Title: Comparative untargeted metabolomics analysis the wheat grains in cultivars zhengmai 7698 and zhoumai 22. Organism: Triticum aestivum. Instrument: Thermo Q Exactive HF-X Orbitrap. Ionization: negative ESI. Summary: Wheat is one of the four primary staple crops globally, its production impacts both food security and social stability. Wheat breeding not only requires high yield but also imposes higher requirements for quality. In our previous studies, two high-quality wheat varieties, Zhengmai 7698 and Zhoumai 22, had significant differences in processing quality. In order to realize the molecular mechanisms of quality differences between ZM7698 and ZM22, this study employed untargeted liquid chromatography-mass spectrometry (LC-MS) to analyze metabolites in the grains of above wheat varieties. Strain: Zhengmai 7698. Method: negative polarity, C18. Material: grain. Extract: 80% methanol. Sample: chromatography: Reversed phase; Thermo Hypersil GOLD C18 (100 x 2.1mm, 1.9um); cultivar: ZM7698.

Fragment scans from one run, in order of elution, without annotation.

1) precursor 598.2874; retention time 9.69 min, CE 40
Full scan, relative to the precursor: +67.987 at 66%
m/e,rel_int
78.9584,27
102.9566,100
135.9483,27
152.9962,64
213.2527,38
267.8326,29
285.2024,24
300.9919,87
379.3143,27

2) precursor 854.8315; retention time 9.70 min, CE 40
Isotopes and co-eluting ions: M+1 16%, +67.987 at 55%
m/e,rel_int
215.0366,73
215.0633,100
273.0226,13
300.9882,46
311.8591,16
784.4452,17

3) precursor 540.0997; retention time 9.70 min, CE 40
m/e,rel_int
78.9578,10
168.0439,2
224.0719,5
255.2052,2
255.2330,69
300.9818,2
480.3094,100

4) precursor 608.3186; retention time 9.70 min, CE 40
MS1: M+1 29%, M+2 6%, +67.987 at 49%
m/e,rel_int
112.9846,100
219.0192,7
300.9765,43
301.0178,11

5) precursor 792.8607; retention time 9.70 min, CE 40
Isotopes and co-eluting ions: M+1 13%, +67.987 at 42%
m/e,rel_int
57.9560,9
300.9852,100
456.9410,11
712.8400,23

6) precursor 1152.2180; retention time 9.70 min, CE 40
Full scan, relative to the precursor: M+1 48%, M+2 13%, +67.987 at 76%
m/e,rel_int
112.9854,28
253.9144,16
300.9809,100
301.0216,28
351.0686,16
401.6929,17
526.7717,21
624.0696,15
710.5795,23
710.7020,27
746.8961,16

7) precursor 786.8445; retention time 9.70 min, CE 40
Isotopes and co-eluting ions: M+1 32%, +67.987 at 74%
m/e,rel_int
57.0436,16
120.8548,16
130.9002,19
131.0663,18
140.1490,17
145.9199,16
159.1624,16
300.9968,100
559.3577,21
711.4522,24
711.5704,26

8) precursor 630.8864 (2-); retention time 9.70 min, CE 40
m/e,rel_int
101.9358,17
112.9842,19
134.0182,18
134.0314,16
149.6496,24
300.9656,35
301.0078,100
475.1387,20
502.3768,19
529.2582,23
710.6324,42
1010.5186,24

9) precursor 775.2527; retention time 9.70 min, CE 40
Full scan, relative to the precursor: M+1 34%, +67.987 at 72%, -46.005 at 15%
m/e,rel_int
159.0984,10
277.0437,8
300.9952,100
445.8171,8
712.3945,27

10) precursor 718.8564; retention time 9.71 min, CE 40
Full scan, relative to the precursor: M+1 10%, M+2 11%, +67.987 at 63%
m/e,rel_int
59.0877,17
62.0081,18
83.9738,19
174.9563,27
194.0155,20
300.9676,58
301.0093,100
686.0298,21
687.7306,20
709.8465,57

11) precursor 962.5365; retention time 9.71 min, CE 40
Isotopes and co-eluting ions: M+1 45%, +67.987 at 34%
m/e,rel_int
103.9561,60
163.1770,64
298.3258,61
300.9701,97
301.0075,100

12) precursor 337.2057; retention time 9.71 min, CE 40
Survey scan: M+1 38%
m/e,rel_int
79.9567,3
96.9590,40
100.0663,2
132.9794,5
183.2055,2
200.9691,4
207.1175,3
296.9955,3
300.9692,9
301.0125,8
317.0034,3
337.2057,100

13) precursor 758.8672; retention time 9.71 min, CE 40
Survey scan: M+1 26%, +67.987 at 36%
m/e,rel_int
57.9757,14
73.0359,14
123.9969,13
271.2310,34
279.2341,68
295.2324,16
300.9913,100
710.1511,22
717.5216,15

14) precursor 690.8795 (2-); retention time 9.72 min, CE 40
m/e,rel_int
97.8081,6
152.9946,6
171.1015,18
171.8745,6
188.4318,6
214.1887,100
229.7214,6
255.2314,23
270.2607,7
299.8042,7
300.9883,25
301.5484,7
303.3972,7
908.7231,7

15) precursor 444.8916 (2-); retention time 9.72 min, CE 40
m/e,rel_int
62.6044,36
104.9526,96
112.9857,37
123.0452,21
172.9421,16
240.9325,50
241.2198,15
287.6391,14
300.9772,100
301.0202,30
308.9214,20
309.6406,13
710.9172,38
711.0508,22

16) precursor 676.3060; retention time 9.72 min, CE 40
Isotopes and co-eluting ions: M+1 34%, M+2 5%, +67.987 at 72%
m/e,rel_int
73.9432,8
105.8982,8
112.9845,100
180.9741,11
245.0123,11
245.1069,9
301.0001,64
463.4502,8
639.5828,9

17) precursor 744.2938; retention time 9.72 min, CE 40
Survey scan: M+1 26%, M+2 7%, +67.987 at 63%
m/e,rel_int
51.9612,16
68.9500,12
72.0245,14
112.9843,85
117.9607,14
255.2364,18
281.2517,33
300.9879,100
710.8677,29
713.5574,17

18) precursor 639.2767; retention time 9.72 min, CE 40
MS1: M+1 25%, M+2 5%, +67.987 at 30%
m/e,rel_int
78.9585,25
83.9138,6
96.9688,6
152.9953,36
241.0151,22
255.2327,40
261.0464,7
300.9939,40
315.0529,7
571.2903,100
571.3806,8

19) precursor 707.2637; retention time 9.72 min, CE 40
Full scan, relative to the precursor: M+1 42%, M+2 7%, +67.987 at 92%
m/e,rel_int
300.9676,74
301.0094,100
446.4752,29
571.2994,63

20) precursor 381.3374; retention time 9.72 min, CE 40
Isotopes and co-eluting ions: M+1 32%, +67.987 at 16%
m/e,rel_int
60.0251,2
114.8758,2
174.9577,6
176.9614,5
300.9970,21
335.3321,40
363.8261,2
381.3378,100

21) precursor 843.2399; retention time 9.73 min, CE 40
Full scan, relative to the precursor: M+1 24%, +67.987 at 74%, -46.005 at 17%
m/e,rel_int
300.9964,100
490.0013,22
710.5510,18
710.6707,23

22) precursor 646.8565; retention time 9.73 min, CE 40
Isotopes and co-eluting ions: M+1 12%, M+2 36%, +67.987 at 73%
m/e,rel_int
176.9859,35
197.0164,36
301.0025,100
316.1247,50
350.9635,38

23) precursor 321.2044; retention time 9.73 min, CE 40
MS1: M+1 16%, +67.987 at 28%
m/e,rel_int
54.0295,3
55.9818,2
93.0657,3
96.9595,4
120.9008,3
216.9905,4
240.9929,4
252.9898,5
253.2171,100
272.9966,3
300.9976,9
321.2052,59

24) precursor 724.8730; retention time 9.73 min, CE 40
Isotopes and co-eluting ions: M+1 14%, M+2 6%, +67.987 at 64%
m/e,rel_int
64.9323,27
112.9855,72
300.9681,75
301.0112,100
378.8467,23
409.5022,25
709.5022,48

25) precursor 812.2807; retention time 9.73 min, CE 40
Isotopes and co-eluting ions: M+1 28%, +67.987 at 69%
m/e,rel_int
112.9857,45
215.9414,100
215.9673,39
236.8293,14
300.9831,29
355.6706,14
407.2533,13
546.1057,17

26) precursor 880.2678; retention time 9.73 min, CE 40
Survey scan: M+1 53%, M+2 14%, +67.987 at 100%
m/e,rel_int
112.9852,45
152.1934,24
163.8241,24
243.8741,27
300.9677,93
301.0120,100
353.7485,25

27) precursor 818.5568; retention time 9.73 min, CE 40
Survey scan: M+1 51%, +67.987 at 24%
m/e,rel_int
245.7225,22
279.2353,52
300.9709,100
301.0147,70
378.7850,26
524.0915,29
534.1323,25
709.5529,56

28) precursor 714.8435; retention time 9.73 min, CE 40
m/e,rel_int
78.9578,18
140.0122,4
152.9967,10
170.1699,3
255.2050,4
255.2327,100
279.2333,83
300.9907,29
595.7214,3
710.8428,9

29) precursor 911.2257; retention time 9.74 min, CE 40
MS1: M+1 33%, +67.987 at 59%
m/e,rel_int
300.9825,100
395.2638,15
710.6917,30
758.6298,14

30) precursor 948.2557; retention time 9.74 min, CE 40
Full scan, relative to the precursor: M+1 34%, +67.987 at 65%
m/e,rel_int
124.9898,30
154.1913,32
181.9334,32
300.9682,75
301.0115,100
710.7766,55
710.9166,49
752.5400,29
